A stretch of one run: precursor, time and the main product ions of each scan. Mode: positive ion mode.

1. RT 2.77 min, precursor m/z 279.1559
(86.065, 357) (103.025, 79) (120.054, 999) (127.006, 103) (131.023, 68) (147.020, 128) (155.048, 68) (161.037, 263) (164.049, 69) (166.064, 75) (185.077, 76) (193.028, 78) (217.103, 71) (234.134, 150)

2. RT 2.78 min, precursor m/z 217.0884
(83.017, 371) (87.012, 40) (91.024, 44) (99.013, 70) (101.030, 184) (111.016, 634) (113.032, 196) (127.006, 40) (127.049, 147) (137.033, 55) (155.047, 999) (156.049, 84) (173.059, 343) (217.088, 52)

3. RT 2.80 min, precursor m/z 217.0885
(83.017, 393) (99.014, 97) (101.030, 231) (111.015, 690) (112.019, 42) (113.032, 228) (127.049, 187) (155.047, 999) (156.051, 61) (173.059, 369) (217.088, 56)

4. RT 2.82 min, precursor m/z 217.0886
(83.017, 386) (88.993, 41) (99.013, 83) (101.030, 197) (111.016, 655) (112.020, 68) (113.031, 213) (127.049, 169) (137.034, 53) (155.047, 999) (156.051, 53) (173.059, 371) (217.089, 67)

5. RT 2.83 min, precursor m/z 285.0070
(70.031, 69) (92.019, 435) (94.994, 999) (95.055, 169) (108.016, 697) (109.072, 119) (113.006, 376) (127.006, 70) (154.100, 78) (155.082, 87) (155.988, 494) (203.135, 131) (267.119, 549) (268.122, 88)

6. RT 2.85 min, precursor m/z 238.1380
(94.994, 999) (109.073, 149) (112.022, 72) (113.006, 334) (121.048, 50) (125.033, 81) (127.086, 90) (137.045, 43) (149.047, 42) (187.103, 48) (205.115, 96) (221.110, 388) (222.114, 49) (238.137, 50)

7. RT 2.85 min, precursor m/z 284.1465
(70.031, 46) (94.994, 999) (95.055, 200) (108.016, 67) (109.073, 113) (113.006, 377) (127.006, 58) (137.078, 64) (147.067, 51) (155.083, 69) (203.134, 225) (221.147, 50) (267.118, 635) (268.122, 56)

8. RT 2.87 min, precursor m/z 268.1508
(83.017, 68) (93.040, 121) (94.994, 999) (95.055, 100) (97.034, 84) (113.006, 290) (121.074, 94) (135.029, 83) (139.087, 255) (157.099, 142) (215.098, 73) (233.110, 65) (251.123, 702) (252.127, 82)

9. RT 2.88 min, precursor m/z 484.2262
(86.065, 79) (104.078, 262) (124.973, 44) (158.069, 120) (184.052, 999) (185.056, 65) (185.076, 50) (186.066, 127) (203.120, 41) (229.137, 42) (285.143, 45) (466.214, 63) (484.226, 224)

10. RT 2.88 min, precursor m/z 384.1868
(125.998, 153) (127.006, 443) (168.080, 242) (184.053, 69) (185.077, 999) (186.083, 380) (211.125, 82) (263.106, 72) (275.126, 79) (281.118, 436) (282.122, 83) (283.134, 97) (327.179, 302) (340.195, 149)

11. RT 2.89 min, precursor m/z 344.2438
(70.031, 148) (72.047, 179) (86.065, 999) (127.005, 165) (168.152, 149) (172.111, 143) (183.127, 179) (184.052, 144) (185.077, 254) (185.143, 444) (215.101, 173) (245.170, 123) (342.177, 122) (342.217, 271)

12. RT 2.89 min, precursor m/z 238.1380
(94.993, 264) (105.041, 100) (107.020, 136) (109.072, 119) (113.007, 75) (125.033, 317) (146.072, 74) (148.026, 999) (149.033, 525) (162.043, 127) (174.069, 204) (193.024, 71) (218.110, 260) (221.109, 74)

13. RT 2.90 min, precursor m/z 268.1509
(79.022, 70) (83.017, 105) (93.039, 99) (94.994, 999) (95.055, 91) (97.035, 92) (97.071, 76) (113.007, 279) (121.074, 87) (127.006, 67) (139.087, 226) (157.099, 130) (251.123, 705) (252.127, 77)

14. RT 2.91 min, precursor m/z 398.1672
(111.027, 254) (127.006, 904) (184.053, 317) (185.077, 326) (186.085, 249) (223.108, 240) (249.091, 510) (277.086, 703) (279.138, 215) (295.098, 999) (296.102, 202) (297.150, 733) (354.175, 530) (356.226, 396)

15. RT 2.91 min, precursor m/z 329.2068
(70.031, 126) (94.994, 265) (95.055, 221) (109.072, 174) (116.043, 179) (137.071, 205) (155.083, 999) (158.069, 331) (175.097, 597) (185.078, 157) (269.136, 239) (292.123, 124) (310.137, 133) (329.207, 500)

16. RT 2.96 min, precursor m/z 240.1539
(94.994, 999) (95.996, 41) (112.022, 50) (113.006, 335) (223.126, 240)

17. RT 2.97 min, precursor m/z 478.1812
(99.051, 245) (130.024, 268) (153.067, 547) (161.999, 684) (171.080, 273) (179.027, 617) (185.078, 255) (203.055, 645) (228.088, 891) (233.043, 265) (246.100, 476) (313.110, 408) (331.121, 999) (403.146, 386)

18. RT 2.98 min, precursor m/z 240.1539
(69.036, 47) (94.994, 999) (95.996, 48) (113.007, 308) (223.126, 265)

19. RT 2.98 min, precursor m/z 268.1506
(93.040, 68) (94.994, 987) (95.055, 76) (95.997, 54) (99.050, 109) (113.006, 353) (121.074, 60) (127.006, 92) (135.029, 59) (139.086, 164) (140.986, 69) (157.099, 50) (251.123, 999) (252.126, 122)

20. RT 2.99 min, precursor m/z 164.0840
(77.005, 95) (79.021, 165) (95.018, 49) (103.024, 269) (105.015, 67) (105.041, 999) (106.044, 91)

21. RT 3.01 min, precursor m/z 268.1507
(93.039, 83) (94.993, 999) (95.055, 88) (113.006, 280) (121.074, 51) (127.005, 53) (135.030, 78) (139.087, 130) (140.987, 200) (203.135, 102) (205.114, 65) (251.123, 904) (252.126, 106) (268.151, 62)

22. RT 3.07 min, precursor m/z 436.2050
(115.989, 210) (130.024, 468) (143.064, 257) (143.986, 218) (159.061, 309) (161.076, 383) (161.999, 999) (169.082, 162) (177.011, 138) (186.110, 200) (187.095, 279) (272.117, 377) (290.129, 274) (361.170, 241)

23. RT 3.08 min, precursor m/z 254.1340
(83.053, 64) (94.993, 999) (95.996, 40) (97.071, 76) (113.006, 340) (125.069, 44) (237.106, 383)

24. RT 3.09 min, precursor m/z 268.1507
(93.039, 80) (94.994, 945) (95.055, 86) (113.006, 303) (127.007, 103) (133.013, 90) (135.029, 175) (136.036, 76) (139.086, 158) (147.032, 90) (203.135, 159) (205.115, 92) (251.123, 999) (252.127, 105)

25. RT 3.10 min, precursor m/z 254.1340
(79.023, 79) (81.036, 89) (91.023, 163) (94.994, 999) (95.055, 62) (97.069, 98) (101.030, 62) (113.006, 344) (117.042, 65) (118.039, 117) (127.006, 116) (146.035, 72) (153.115, 87) (237.106, 209)

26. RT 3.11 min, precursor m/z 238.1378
(71.052, 103) (94.993, 101) (99.050, 258) (125.033, 78) (127.085, 473) (221.111, 999) (222.114, 101)

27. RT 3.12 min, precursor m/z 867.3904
(127.086, 67) (159.061, 247) (161.999, 67) (179.027, 275) (202.107, 205) (287.129, 619) (288.129, 113) (305.141, 526) (306.144, 80) (359.155, 293) (434.190, 999) (435.193, 223) (436.189, 81) (822.446, 73)

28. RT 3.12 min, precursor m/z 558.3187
(127.006, 270) (145.018, 60) (185.077, 630) (186.084, 193) (437.240, 61) (453.237, 57) (512.312, 76) (514.327, 999) (515.331, 342) (516.329, 92)

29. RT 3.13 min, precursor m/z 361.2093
(125.998, 121) (127.005, 128) (184.052, 164) (185.077, 999) (186.084, 210) (261.182, 152) (273.109, 151) (301.107, 94) (317.218, 251) (317.720, 85) (320.258, 176) (328.156, 148) (346.167, 99) (359.152, 90)

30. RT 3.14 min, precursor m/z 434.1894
(75.988, 73) (99.051, 60) (127.085, 176) (130.024, 60) (143.987, 56) (159.061, 999) (160.064, 95) (161.999, 233) (179.027, 210) (184.052, 65) (202.107, 156) (233.042, 68) (287.129, 201) (359.154, 75)

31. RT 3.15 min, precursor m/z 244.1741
(91.024, 106) (93.039, 85) (95.055, 83) (105.041, 95) (121.074, 77) (142.098, 82) (145.078, 73) (147.093, 130) (156.114, 75) (170.076, 83) (182.133, 999) (183.136, 134) (198.165, 288) (242.159, 305)

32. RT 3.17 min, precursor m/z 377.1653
(84.013, 71) (109.072, 51) (122.000, 173) (125.998, 197) (127.006, 104) (127.085, 111) (142.007, 52) (159.061, 801) (160.064, 83) (184.054, 95) (185.077, 999) (186.082, 170) (188.017, 61) (221.093, 63)

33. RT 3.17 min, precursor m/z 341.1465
(94.994, 118) (110.042, 66) (113.007, 96) (120.053, 171) (125.998, 81) (127.005, 126) (154.135, 97) (184.053, 325) (185.078, 272) (186.085, 100) (206.134, 74) (305.138, 80) (323.149, 103) (341.146, 999)

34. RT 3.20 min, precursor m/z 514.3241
(94.993, 205) (99.050, 114) (112.022, 313) (113.006, 97) (139.050, 108) (209.113, 130) (229.137, 94) (286.180, 269) (349.242, 135) (367.254, 118) (385.265, 129) (497.298, 151) (512.308, 97) (514.324, 999)

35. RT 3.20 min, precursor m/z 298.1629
(93.039, 100) (94.993, 999) (95.055, 360) (109.072, 260) (113.006, 290) (119.057, 78) (125.032, 62) (127.006, 108) (137.072, 118) (155.083, 144) (185.076, 60) (186.084, 67) (200.072, 78) (281.135, 614)

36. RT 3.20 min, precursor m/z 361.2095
(95.028, 65) (125.998, 193) (127.005, 190) (172.113, 69) (184.052, 164) (185.077, 999) (186.085, 202) (193.110, 332) (261.180, 162) (317.216, 240) (317.720, 93) (320.257, 147) (359.187, 70) (361.206, 107)

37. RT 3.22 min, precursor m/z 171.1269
(72.011, 999) (73.014, 66) (79.020, 50) (83.054, 202) (89.040, 289) (91.025, 46) (100.084, 43) (111.015, 43) (115.027, 53) (128.038, 47) (129.042, 47) (171.127, 257)

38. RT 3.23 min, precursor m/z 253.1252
(94.993, 999) (105.041, 370) (113.007, 477) (127.007, 458) (135.030, 486) (136.033, 360) (139.097, 530) (145.078, 331) (148.028, 593) (149.029, 565) (205.151, 395) (234.115, 291) (235.125, 476) (251.159, 358)

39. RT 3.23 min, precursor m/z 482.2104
(110.043, 79) (137.034, 407) (156.053, 95) (203.124, 97) (221.136, 119) (249.133, 999) (250.137, 179) (253.126, 188) (267.145, 173) (323.174, 556) (324.178, 103) (403.145, 168) (438.291, 101) (466.287, 100)

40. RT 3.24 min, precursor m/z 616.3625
(127.006, 196) (145.018, 41) (184.053, 47) (185.077, 649) (186.084, 203) (219.061, 67) (230.078, 55) (495.285, 77) (511.281, 67) (570.355, 99) (572.372, 999) (573.375, 360) (574.374, 98) (616.363, 41)

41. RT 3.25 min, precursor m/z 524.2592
(95.030, 103) (104.078, 160) (113.043, 171) (184.053, 529) (267.105, 98) (282.168, 179) (283.153, 120) (405.267, 138) (421.264, 103) (423.279, 999) (424.283, 202) (482.354, 927) (483.357, 185) (524.259, 145)

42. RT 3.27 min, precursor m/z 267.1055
(94.993, 279) (95.055, 155) (125.998, 162) (127.006, 470) (132.054, 541) (136.037, 170) (146.072, 211) (150.104, 270) (164.120, 173) (178.065, 201) (192.082, 209) (202.140, 681) (248.148, 999) (249.151, 193)

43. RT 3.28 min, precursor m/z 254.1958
(79.022, 66) (81.037, 49) (83.017, 37) (91.023, 36) (93.039, 67) (94.994, 54) (95.020, 37) (97.034, 64) (107.020, 268) (107.056, 64) (125.033, 893) (126.036, 55) (127.006, 37) (254.196, 999)

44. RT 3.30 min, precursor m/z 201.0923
(67.020, 137) (79.022, 58) (81.038, 107) (91.023, 249) (93.039, 269) (95.055, 999) (96.058, 55) (105.041, 46) (107.057, 44) (109.072, 225) (119.058, 130) (137.071, 90) (184.091, 116) (185.098, 55)

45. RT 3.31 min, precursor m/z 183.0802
(67.020, 279) (77.005, 176) (79.022, 133) (81.038, 173) (91.023, 968) (93.039, 489) (95.019, 134) (95.055, 999) (105.041, 198) (109.035, 110) (109.073, 250) (119.059, 395) (137.071, 206) (147.057, 158)

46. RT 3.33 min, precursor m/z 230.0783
(68.016, 49) (91.024, 54) (98.030, 178) (99.992, 125) (126.028, 55) (127.006, 999) (128.008, 79) (143.004, 61) (186.085, 69)

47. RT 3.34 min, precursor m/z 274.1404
(79.022, 73) (81.038, 81) (93.039, 99) (95.055, 65) (99.991, 60) (107.057, 86) (109.073, 58) (121.073, 78) (127.006, 999) (128.009, 102) (186.085, 375) (230.078, 141) (230.148, 94) (274.141, 205)

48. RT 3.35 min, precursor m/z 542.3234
(127.006, 287) (145.018, 67) (185.077, 787) (186.084, 264) (230.079, 56) (421.245, 126) (437.241, 84) (480.322, 46) (496.317, 75) (498.332, 999) (499.335, 319) (500.333, 85)

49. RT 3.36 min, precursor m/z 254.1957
(81.038, 103) (93.038, 189) (106.036, 177) (107.020, 292) (125.033, 778) (127.006, 377) (130.024, 150) (136.049, 141) (138.030, 163) (162.105, 133) (164.121, 116) (207.129, 331) (212.124, 182) (254.195, 999)

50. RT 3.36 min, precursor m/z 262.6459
(81.038, 106) (95.030, 68) (109.073, 154) (121.012, 62) (124.990, 98) (127.006, 999) (128.009, 89) (139.025, 161) (145.051, 78) (185.077, 117) (186.085, 532) (198.104, 152) (230.078, 191) (249.125, 160)

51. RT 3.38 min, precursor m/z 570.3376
(104.078, 278) (184.053, 999) (185.056, 63) (412.203, 71) (452.236, 79) (534.316, 90) (552.328, 121) (570.335, 143)

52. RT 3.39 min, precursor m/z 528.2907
(109.072, 171) (155.084, 176) (184.053, 377) (185.078, 262) (229.126, 999) (269.161, 282) (277.203, 402) (309.098, 226) (351.243, 558) (352.142, 285) (369.253, 189) (423.278, 266) (445.263, 178) (482.353, 271)

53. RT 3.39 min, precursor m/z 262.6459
(81.037, 75) (95.055, 64) (119.059, 77) (127.006, 999) (128.009, 77) (185.077, 165) (186.084, 585) (187.089, 167) (205.104, 73) (219.106, 67) (230.078, 184) (260.111, 88) (260.148, 73) (260.186, 151)

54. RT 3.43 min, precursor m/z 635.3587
(179.027, 71) (185.078, 121) (293.198, 365) (308.079, 89) (403.234, 72) (421.246, 405) (422.249, 111) (437.241, 171) (466.305, 168) (532.293, 120) (591.368, 999) (592.371, 380) (593.370, 98) (635.359, 294)

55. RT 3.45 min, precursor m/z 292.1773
(91.023, 60) (95.020, 85) (95.055, 93) (105.040, 95) (120.053, 122) (127.005, 65) (130.039, 123) (131.059, 73) (132.054, 999) (151.088, 395) (159.092, 59) (178.065, 60) (186.086, 58) (290.199, 185)

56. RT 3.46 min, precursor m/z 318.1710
(94.993, 391) (113.006, 186) (125.998, 231) (127.006, 334) (170.052, 75) (185.077, 999) (186.084, 408) (212.066, 107) (229.070, 104) (230.079, 77) (279.157, 122) (291.153, 72) (302.030, 82) (302.137, 194)

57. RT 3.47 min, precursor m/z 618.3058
(139.086, 167) (151.088, 330) (155.083, 228) (161.999, 166) (173.096, 97) (179.028, 322) (184.054, 210) (211.114, 232) (233.042, 132) (275.187, 148) (293.198, 999) (294.202, 215) (308.078, 331) (540.004, 180)

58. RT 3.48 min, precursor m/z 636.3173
(139.086, 136) (151.088, 270) (155.083, 120) (161.999, 125) (173.096, 64) (177.012, 61) (179.027, 279) (211.114, 75) (233.043, 95) (275.187, 90) (293.198, 999) (294.202, 216) (308.079, 231) (591.368, 90)

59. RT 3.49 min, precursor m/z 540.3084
(127.006, 250) (145.019, 153) (185.077, 159) (293.198, 94) (419.229, 162) (421.245, 78) (437.241, 999) (438.245, 285) (439.244, 82) (494.301, 77) (496.317, 821) (497.320, 263) (498.330, 359) (499.335, 85)

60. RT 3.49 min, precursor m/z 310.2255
(80.017, 52) (120.053, 124) (139.087, 45) (192.118, 84) (194.134, 53) (264.182, 43) (264.218, 114) (274.203, 43) (290.199, 224) (291.201, 46) (292.214, 999) (293.217, 169) (308.211, 236) (310.226, 584)

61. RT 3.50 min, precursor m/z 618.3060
(139.087, 487) (155.083, 688) (162.000, 280) (173.096, 308) (179.028, 513) (184.053, 648) (185.076, 282) (211.115, 429) (293.199, 999) (308.080, 532) (477.985, 210) (533.264, 255) (540.004, 514) (572.367, 268)

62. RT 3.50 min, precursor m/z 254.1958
(79.022, 120) (81.037, 74) (91.023, 101) (93.039, 187) (107.020, 329) (107.056, 133) (109.036, 82) (121.012, 90) (125.033, 999) (127.006, 129) (135.054, 84) (139.026, 120) (195.117, 87) (254.196, 592)

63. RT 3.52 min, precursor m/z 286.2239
(81.038, 33) (83.053, 83) (95.019, 24) (113.032, 117) (115.084, 30) (123.090, 16) (125.033, 15) (127.006, 18) (155.119, 53) (172.111, 177) (173.113, 23) (214.198, 69) (254.196, 62) (286.224, 999)

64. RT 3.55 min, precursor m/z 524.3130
(127.006, 225) (145.018, 90) (184.052, 107) (185.077, 149) (186.085, 84) (209.092, 278) (279.145, 101) (403.234, 348) (404.237, 113) (421.245, 989) (422.249, 274) (480.321, 999) (481.324, 349) (482.321, 83)

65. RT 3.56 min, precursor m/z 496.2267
(137.034, 401) (175.126, 44) (203.124, 94) (213.109, 54) (221.136, 112) (231.121, 56) (249.133, 999) (250.136, 165) (267.145, 171) (292.178, 88) (323.174, 482) (324.178, 103) (403.145, 167) (464.200, 46)

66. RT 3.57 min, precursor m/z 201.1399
(67.020, 152) (79.022, 152) (81.037, 999) (95.055, 113) (97.073, 51) (100.988, 82) (123.090, 332) (128.036, 60) (184.090, 44)

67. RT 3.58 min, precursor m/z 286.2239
(81.038, 62) (83.055, 65) (95.055, 51) (113.031, 105) (119.058, 44) (123.017, 334) (127.006, 59) (155.120, 46) (161.109, 83) (172.111, 119) (189.107, 94) (214.198, 44) (235.116, 91) (286.224, 999)

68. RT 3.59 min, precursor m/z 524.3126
(127.006, 202) (145.018, 77) (184.069, 68) (209.092, 186) (263.107, 58) (281.118, 61) (403.235, 313) (404.237, 90) (421.246, 999) (422.249, 273) (423.247, 70) (480.321, 788) (481.325, 260) (482.324, 71)

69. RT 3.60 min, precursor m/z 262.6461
(81.037, 75) (93.039, 72) (95.055, 99) (105.041, 74) (119.058, 73) (124.990, 74) (127.006, 999) (133.075, 75) (152.988, 151) (171.000, 408) (185.077, 93) (186.085, 540) (230.078, 262) (261.127, 77)

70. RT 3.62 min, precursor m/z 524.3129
(127.006, 217) (145.018, 83) (184.055, 82) (185.077, 252) (263.107, 85) (281.119, 94) (403.235, 236) (421.246, 999) (422.249, 275) (423.248, 89) (465.238, 79) (480.321, 792) (481.325, 255) (482.324, 78)

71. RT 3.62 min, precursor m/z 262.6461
(95.055, 74) (109.072, 85) (119.059, 81) (125.998, 184) (127.006, 999) (152.988, 102) (170.054, 102) (171.000, 257) (176.122, 195) (185.078, 439) (186.085, 868) (188.077, 117) (230.079, 251) (234.131, 117)

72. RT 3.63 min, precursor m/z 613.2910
(168.061, 468) (177.012, 216) (184.052, 999) (185.077, 241) (186.085, 467) (222.076, 188) (230.078, 295) (231.026, 384) (293.198, 223) (320.157, 452) (338.168, 410) (538.256, 238) (570.358, 169) (613.291, 159)

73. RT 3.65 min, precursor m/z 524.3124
(127.006, 232) (184.055, 77) (185.077, 470) (186.084, 138) (263.107, 125) (281.119, 127) (403.235, 212) (421.246, 999) (422.249, 261) (423.249, 79) (465.238, 74) (480.322, 765) (481.325, 252) (482.324, 73)

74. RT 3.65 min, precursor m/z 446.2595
(95.030, 55) (138.103, 40) (150.104, 52) (162.079, 44) (184.053, 60) (230.148, 305) (231.151, 55) (232.164, 999) (233.167, 160) (276.157, 174)

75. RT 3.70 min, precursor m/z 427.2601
(94.993, 115) (112.023, 32) (113.006, 106) (118.058, 31) (127.005, 40) (184.053, 140) (185.078, 42) (269.176, 30) (389.235, 50) (390.237, 28) (407.244, 45) (408.252, 33) (425.244, 490) (427.260, 999)

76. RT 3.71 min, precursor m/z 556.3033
(95.030, 157) (127.006, 113) (154.110, 741) (184.053, 219) (185.078, 185) (198.104, 242) (371.261, 163) (451.257, 160) (494.300, 207) (510.331, 173) (512.312, 999) (513.316, 343) (554.317, 214) (556.304, 354)

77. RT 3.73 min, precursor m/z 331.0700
(95.055, 48) (107.056, 51) (185.077, 47) (219.156, 81) (258.039, 54) (270.038, 349) (273.026, 63) (286.035, 115) (287.041, 126) (293.198, 97) (315.038, 999) (316.044, 311) (329.212, 74) (331.070, 966)

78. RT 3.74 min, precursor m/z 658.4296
(115.059, 195) (184.053, 899) (185.077, 286) (185.106, 203) (186.085, 630) (213.142, 202) (230.080, 184) (262.139, 324) (284.182, 246) (293.198, 225) (307.139, 243) (369.214, 228) (380.181, 174) (658.430, 999)

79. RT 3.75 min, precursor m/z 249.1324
(79.021, 71) (81.037, 170) (107.056, 50) (109.036, 169) (125.033, 51) (137.034, 999) (138.038, 80) (151.051, 47)

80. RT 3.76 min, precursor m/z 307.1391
(95.055, 49) (127.007, 46) (135.065, 116) (136.073, 66) (137.034, 54) (151.087, 73) (165.069, 489) (185.077, 45) (193.150, 758) (194.153, 86) (219.167, 70) (250.151, 46) (290.200, 54) (307.139, 999)

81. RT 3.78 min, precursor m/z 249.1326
(79.022, 84) (81.038, 229) (95.055, 67) (105.041, 72) (107.056, 94) (109.036, 198) (119.057, 70) (121.014, 62) (133.025, 116) (133.074, 66) (137.034, 999) (147.042, 65) (151.050, 55) (203.110, 57)

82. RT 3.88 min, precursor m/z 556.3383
(127.006, 100) (145.018, 106) (154.110, 87) (184.053, 141) (185.077, 178) (186.084, 49) (295.213, 55) (325.147, 60) (421.245, 408) (422.249, 112) (512.348, 999) (513.351, 341) (514.350, 94)

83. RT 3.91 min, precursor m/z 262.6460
(95.056, 83) (119.058, 67) (124.990, 66) (127.006, 999) (128.008, 65) (133.075, 100) (139.087, 85) (147.092, 72) (152.988, 127) (171.000, 414) (186.085, 496) (187.090, 129) (230.078, 293) (249.205, 129)

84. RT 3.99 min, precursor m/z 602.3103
(184.053, 117) (242.104, 105) (277.203, 134) (295.214, 78) (309.176, 59) (326.205, 60) (344.130, 166) (352.221, 168) (353.220, 114) (370.232, 54) (455.252, 999) (456.255, 286) (457.254, 73) (527.277, 99)

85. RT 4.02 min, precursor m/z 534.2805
(104.078, 106) (127.006, 60) (184.053, 999) (185.077, 159) (186.085, 59) (319.215, 278) (320.220, 67) (393.256, 196) (411.266, 195) (473.226, 204) (491.237, 192) (492.237, 69) (518.321, 79) (534.279, 78)

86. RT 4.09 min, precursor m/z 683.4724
(351.205, 118) (353.221, 999) (354.224, 210)

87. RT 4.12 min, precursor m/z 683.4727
(351.205, 194) (352.208, 44) (353.220, 999) (354.224, 212)

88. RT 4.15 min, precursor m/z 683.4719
(351.205, 493) (352.208, 130) (353.220, 999) (354.223, 212)

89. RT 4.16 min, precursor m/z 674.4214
(185.077, 999) (186.083, 204) (187.075, 47) (229.071, 90) (230.078, 239) (367.236, 84) (612.418, 47) (630.431, 257) (631.433, 117) (674.421, 227)

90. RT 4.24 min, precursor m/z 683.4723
(335.209, 207) (336.212, 42) (353.220, 999) (354.223, 213)

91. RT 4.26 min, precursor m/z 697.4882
(184.052, 128) (335.209, 84) (351.172, 52) (353.220, 406) (354.223, 91) (367.236, 999) (368.240, 226) (369.187, 104) (387.197, 64)

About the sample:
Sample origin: Clitocybe sclerotoidea
MS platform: impact HD
Material: mushroom fruiting body tissue
Setting: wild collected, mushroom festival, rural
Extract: methanol
Project: Mount Pisgah Mushrooms 2019 Samples
